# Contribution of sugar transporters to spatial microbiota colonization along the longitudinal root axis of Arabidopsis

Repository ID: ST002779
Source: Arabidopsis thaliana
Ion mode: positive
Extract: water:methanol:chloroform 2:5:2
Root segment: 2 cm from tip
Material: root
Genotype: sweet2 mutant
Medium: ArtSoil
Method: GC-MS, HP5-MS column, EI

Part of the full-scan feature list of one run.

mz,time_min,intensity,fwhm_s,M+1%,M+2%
145.1,23.52,4.6e3,2,-,-
91.0,23.52,3.9e3,4,-,-
143.1,23.52,3.0e3,2,-,-
379.3,23.52,2.9e3,2,29,13
215.1,23.52,2.7e3,2,-,-
157.0,23.52,2.6e3,3,-,-
173.0,23.52,2.6e3,3,-,-
211.0,23.52,2.3e3,3,-,-
120.0,23.52,2.1e3,3,-,-
354.3,23.52,2.0e3,2,-,-
185.1,23.52,1.7e3,2,-,-
372.2,23.52,1.7e3,2,-,-
155.0,23.52,1.6e3,3,-,-
351.2,23.52,3.2e3,2,-,-
199.1,23.52,2.0e3,2,-,-
137.1,23.53,1.8e3,4,-,-
393.1,23.68,3.0e3,2,41,25
361.1,23.68,1.8e3,2,-,-
205.0,23.69,2.8e3,4,-,-
341.0,23.70,1.1e4,3,37,-
505.1,23.70,3.1e3,3,44,-
297.0,23.70,2.6e3,3,32,-
370.1,23.70,2.5e3,2,-,-
284.0,23.70,1.9e3,3,-,-
145.0,23.70,1.8e3,4,-,-
369.1,23.70,5.6e3,3,-,-
296.1,23.70,4.4e3,2,-,-
403.0,23.70,1.8e3,5,-,-
339.0,23.70,1.8e3,3,-,-
295.1,23.71,1.2e4,3,-,-
415.0,23.71,3.5e3,3,45,-
401.0,23.71,3.5e3,3,41,-
279.0,23.71,2.5e3,2,-,-
324.9,23.71,2.4e3,4,35,-
371.1,23.71,1.7e3,3,37,28
503.1,23.71,8.5e3,2,47,-
139.1,23.92,3.0e3,2,-,-
176.1,23.92,2.2e3,3,-,-
72.1,23.92,1.8e3,3,-,-
154.0,23.92,1.6e3,4,-,-
